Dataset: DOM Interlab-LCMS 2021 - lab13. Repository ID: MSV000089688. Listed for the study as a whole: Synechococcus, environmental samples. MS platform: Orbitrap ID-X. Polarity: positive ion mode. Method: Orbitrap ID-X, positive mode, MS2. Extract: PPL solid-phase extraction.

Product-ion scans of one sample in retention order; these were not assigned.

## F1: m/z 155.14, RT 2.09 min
strong (>30%): 73.01 91.04 114.08
medium (5-30%): 67.12 81.15 95.14 109.07 109.17 114.20 127.20 132.11 155.22 155.31
weak (<5%): 55.11 73.15 79.13 85.15 95.11 97.12 99.14 111.15 155.19 155.21 155.26

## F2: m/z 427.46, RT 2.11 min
strong (>30%): 269.38 427.46
medium (5-30%): 85.19 111.15 129.18 147.21 270.38 271.40
weak (<5%): 71.16 101.16 127.17 173.55 197.25 212.27 246.02 269.48 285.36 285.39 299.42 300.43 363.43 393.47 405.44 427.49 427.60 427.64

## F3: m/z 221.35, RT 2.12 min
strong (>30%): 203.32 221.35
medium (5-30%): 112.08 146.23 163.25 164.26 175.30 221.31
weak (<5%): 91.14 120.20 130.11 131.95 140.10 141.01 147.24 160.26 161.26 188.28 203.28 210.01 221.37 221.38

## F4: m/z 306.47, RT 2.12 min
strong (>30%): 306.47
medium (5-30%): 96.18 274.42 306.44 306.51
weak (<5%): 85.11 119.20 137.20 173.54 183.08 185.26 218.33 227.12 228.36 245.37 256.39 258.37 263.40 289.40

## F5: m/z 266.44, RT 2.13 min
strong (>30%): 266.44
medium (5-30%): 127.16 198.31 266.39 266.40 266.47
weak (<5%): 121.15 123.17 138.23 173.54 180.32 181.23 199.26 206.32 234.34 248.34 248.37 248.41 249.37 266.37

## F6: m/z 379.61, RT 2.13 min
strong (>30%): 232.31 250.33
medium (5-30%): 71.16 105.14 188.31 233.31 251.34 379.53 379.57
weak (<5%): 126.22 156.26 168.23 173.54 176.27 204.28 361.50 379.49

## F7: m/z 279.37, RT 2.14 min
strong (>30%): 219.27 279.37 279.41
medium (5-30%): 149.17 201.25 261.38 279.45
weak (<5%): 57.13 69.10 87.13 119.13 173.54 201.30 205.30 217.35 229.32 233.36 243.35 247.35 262.37 279.49

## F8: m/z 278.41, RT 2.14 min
strong (>30%): 278.41 278.45
medium (5-30%): 126.22 166.25 201.25 219.27 247.34 260.39 261.38 278.38 278.49
weak (<5%): 85.11 119.13 146.85 149.17 151.21 154.20 155.19 169.22 170.10 186.26 196.25 204.30 214.13 218.33 237.36 260.37

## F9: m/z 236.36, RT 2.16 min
strong (>30%): 218.33 236.36 236.40
medium (5-30%): 172.28 174.30 195.28 200.31 208.22 218.30 218.32 218.37 236.33 236.43
weak (<5%): 159.26 167.15 170.10 173.15 173.54 176.28 177.15 177.23 184.78 190.31 214.13

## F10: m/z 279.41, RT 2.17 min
strong (>30%): 219.27 279.37 279.41
medium (5-30%): 119.13 149.17 201.25 261.38 279.45
weak (<5%): 57.13 69.10 87.13 95.14 99.14 111.15 127.17 173.25 173.54 205.30 219.33 220.28 233.36 247.35 262.37

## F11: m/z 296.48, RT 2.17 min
strong (>30%): 296.48
medium (5-30%): 161.26 279.41 296.40 296.44 296.52
weak (<5%): 69.10 87.13 95.14 97.12 124.20 146.84 146.85 146.86 173.54 233.15 236.36 278.38 278.41 278.45 296.37 296.43 296.46

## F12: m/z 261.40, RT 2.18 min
strong (>30%): 72.15 84.13 95.18 118.20 261.38 261.41
medium (5-30%): 61.07 71.12 75.10 116.19 119.20 144.21 169.26 184.28 198.31 211.32 243.35 244.36
weak (<5%): 81.11 87.11 105.14 129.16

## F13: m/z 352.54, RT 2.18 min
strong (>30%): 160.26 320.49 352.53 352.56
medium (5-30%): 74.13 85.11 88.16 98.16 118.20 142.23 144.24 173.55 174.28 335.46 335.49 352.49 352.54

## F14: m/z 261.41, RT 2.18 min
strong (>30%): 72.15 84.13 95.18 118.20 261.41
medium (5-30%): 61.07 67.12 71.12 75.10 93.16 110.17 144.21 169.26 184.28 198.31 243.35 244.36 261.38
weak (<5%): 81.11 87.11 105.14 129.16

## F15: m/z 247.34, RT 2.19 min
strong (>30%): 157.22 201.29 229.32 247.34 247.35 247.39
medium (5-30%): 129.20 143.19 155.24 173.27 173.54 174.25 183.26 185.24 201.30 225.15 229.31 247.43
weak (<5%): 115.15 127.17 147.19 183.95 197.13 229.29

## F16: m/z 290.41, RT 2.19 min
strong (>30%): 126.18 138.19 290.43 290.46
medium (5-30%): 84.13 96.14 98.16 144.21 168.23 186.26 232.31
weak (<5%): 81.11 97.12 109.14 111.15 127.16 191.30 250.33 273.35 273.39

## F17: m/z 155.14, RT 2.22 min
strong (>30%): 73.01 91.04 114.08 132.10
medium (5-30%): 67.12 73.15 81.15 95.14 109.07 109.17 114.20 127.20 137.20 155.14 155.19 155.22 155.31
weak (<5%): 55.07 55.11 71.12 79.13 85.15 95.11 95.18 150.13 155.18 155.26

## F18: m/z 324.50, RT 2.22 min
strong (>30%): 324.50
medium (5-30%): 115.19 136.21 165.22 173.54 182.26 192.33 307.43 324.47 324.54
weak (<5%): 59.11 84.13 123.17 144.21 147.19 202.29 308.42 324.43

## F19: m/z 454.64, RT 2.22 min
strong (>30%): 126.18 127.16 138.19 144.21 168.23 186.26 187.25 204.29
medium (5-30%): 78.07 84.13 84.94 85.11 99.14 141.19 146.84 146.85 146.86 155.19 169.22 173.54 178.19 236.35 273.90 327.79 331.17 392.48 419.52 420.52 422.58 437.55 437.58 438.54 454.63

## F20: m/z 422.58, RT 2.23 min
strong (>30%): 126.18 127.16 138.19 144.21 168.23 186.26 187.25 204.29 422.60
medium (5-30%): 84.13 85.11 97.12 99.14 111.15 149.17 155.19 159.22 173.54 405.53 422.57 422.64
weak (<5%): 67.98 80.01 131.12 138.83 166.12 169.22 222.92

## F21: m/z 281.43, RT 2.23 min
strong (>30%): 281.43
medium (5-30%): 95.18 173.54 176.28 193.32 194.31 219.37 235.38 237.36 245.37 263.36 263.40 264.35 264.38 281.39 281.47
weak (<5%): 207.15 249.20

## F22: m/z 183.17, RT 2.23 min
strong (>30%): 114.08 132.11
medium (5-30%): 57.00 73.01 81.15 87.11 91.04 95.18 119.09 123.20 127.18 142.10 155.14 160.13 183.30
weak (<5%): 67.12 79.13 93.16 95.14 101.14 109.07 109.17 119.06 137.23 142.12 151.23 165.25 183.17 183.28 183.29

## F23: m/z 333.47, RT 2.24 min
strong (>30%): 315.45 333.47
medium (5-30%): 173.54 227.34 255.37 257.38 273.39 287.42 301.42 302.42 315.37 316.45 333.51
weak (<5%): 112.98 115.89 165.22 211.16 242.34 333.40 333.44 333.55

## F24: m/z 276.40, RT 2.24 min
strong (>30%): 85.11 276.40 276.43
medium (5-30%): 60.14 115.14 217.27 276.47
weak (<5%): 87.11 99.14 114.08 136.21 146.02 146.85 164.05 167.24 167.27 174.04 184.28 192.07 194.12 195.29 213.32 230.35 231.34 236.10 245.42 254.13 258.40 276.36

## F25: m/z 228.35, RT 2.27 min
strong (>30%): 122.22 168.27 228.35
medium (5-30%): 80.13 81.15 88.13 93.16 95.18 108.19 120.09 126.18 150.24 182.13 210.32 228.33 228.39 228.40 228.46
weak (<5%): 55.99 115.09 119.09 126.14 164.10 164.13 169.22 228.26

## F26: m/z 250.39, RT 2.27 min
strong (>30%): 232.31 250.39 250.43
medium (5-30%): 105.14 146.20 204.28 232.36 250.33 250.35
weak (<5%): 95.14 99.08 124.10 173.54 176.28 190.31 203.27 204.30 206.32 232.29 232.33

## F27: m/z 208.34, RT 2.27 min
strong (>30%): 85.04 208.34
medium (5-30%): 103.07 121.21 126.11 144.14 190.31 208.30 208.31 208.38
weak (<5%): 91.14 112.03 121.10 131.10 146.84 146.85 148.22 149.12 149.21 162.25 166.25 167.25 173.54 176.25 185.15 190.19 190.27 191.27 208.22 208.27

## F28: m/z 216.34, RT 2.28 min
strong (>30%): 98.16 113.17 140.21 156.26 216.34
medium (5-30%): 55.11 70.13 81.11 85.15 97.16 124.20 125.18 142.23 166.25 172.27 184.28 216.35
weak (<5%): 134.06 152.09

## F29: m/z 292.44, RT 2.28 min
strong (>30%): 292.41 292.44 292.48
medium (5-30%): 216.35 260.39
weak (<5%): 85.11 107.90 131.15 139.18 162.25 173.54 173.55 182.18 206.28 233.31 246.36 248.41 251.30 264.38 274.38 274.40 274.42

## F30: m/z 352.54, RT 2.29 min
strong (>30%): 160.26 352.53
medium (5-30%): 74.13 85.11 88.16 98.16 142.23 173.54 174.29 307.43 320.49 335.46 352.49 352.50 352.54 352.56
weak (<5%): 61.07 62.94 96.11 118.20

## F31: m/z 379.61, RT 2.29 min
strong (>30%): 232.31 250.33
medium (5-30%): 71.16 188.31 233.31 251.34 379.53 379.57
weak (<5%): 105.14 115.19 202.31 204.28 232.29 361.50 379.49

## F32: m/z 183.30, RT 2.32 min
strong (>30%): 87.11 114.08 127.18 132.11 183.30
medium (5-30%): 57.00 67.12 73.01 81.15 91.04 93.16 95.18 101.14 119.09 123.20 142.10 155.14 160.13
weak (<5%): 55.11 69.14 79.13 85.10 85.11 91.14 95.14 99.12 107.19 109.07 109.17 113.15 142.12 165.25

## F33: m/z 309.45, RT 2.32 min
strong (>30%): 59.11 309.42 309.45 309.49
medium (5-30%): 124.20 126.15 142.23 173.54 184.28 207.32 210.29 223.26 273.39 274.38 291.39 291.42 292.41 309.53
weak (<5%): 180.21

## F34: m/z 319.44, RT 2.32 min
strong (>30%): 301.42 319.45 319.48
medium (5-30%): 89.15 146.85 166.25 173.54 206.25 241.34 242.34 258.40 287.39 287.45 301.45 302.42 302.44 319.41 319.52
weak (<5%): 92.87 141.14 142.82 146.84 193.24 197.91 242.16

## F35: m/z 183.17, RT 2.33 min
strong (>30%): 87.11 114.08 127.18 132.11 183.30
medium (5-30%): 57.00 67.12 73.01 81.15 91.04 93.16 95.18 101.14 119.09 123.20 142.10 155.14 160.13
weak (<5%): 55.11 69.14 79.13 85.09 85.11 91.14 95.14 99.12 107.19 109.07 109.17 113.15 142.12 165.25

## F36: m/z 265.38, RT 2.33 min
strong (>30%): 247.35 265.38 265.42
medium (5-30%): 161.27 173.54 188.29 205.30 247.39 248.34 265.45
weak (<5%): 97.12 127.16 137.18 159.20 189.29 202.32 205.33 219.33 221.35 248.37

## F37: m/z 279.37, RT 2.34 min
strong (>30%): 219.27 279.37 279.41
medium (5-30%): 149.17 261.38 279.45
weak (<5%): 57.13 62.96 69.10 85.11 87.13 105.17 119.13 127.16 173.55 201.25 203.32 208.27 218.33 219.33 220.28 233.36 235.38 247.35 279.49 279.51

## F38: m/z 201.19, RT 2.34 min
strong (>30%): 116.09 123.20 132.10 160.13
medium (5-30%): 55.07 55.11 57.00 57.09 79.13 81.15 85.11 93.16 95.18 99.14 105.17 114.08 115.06 115.09 119.20 133.09 134.12 137.23 141.19 142.10 150.13 151.22 155.22 156.13 173.54 178.16 201.35
weak (<5%): 73.01 138.10 157.14 169.22 178.13

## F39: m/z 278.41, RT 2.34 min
strong (>30%): 278.41 278.45
medium (5-30%): 166.25 219.27 278.38 278.49
weak (<5%): 85.11 126.18 127.16 128.20 146.84 146.85 149.17 151.21 154.20 170.10 190.27 201.25 214.13 228.35 232.33 246.36 246.38 250.35 260.39 261.38

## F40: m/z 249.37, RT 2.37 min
strong (>30%): 146.20
medium (5-30%): 59.11 88.13 233.36
weak (<5%): 57.09 107.19 145.25 173.55 191.31 205.29 206.32 215.29 219.33 233.31 233.32 234.34
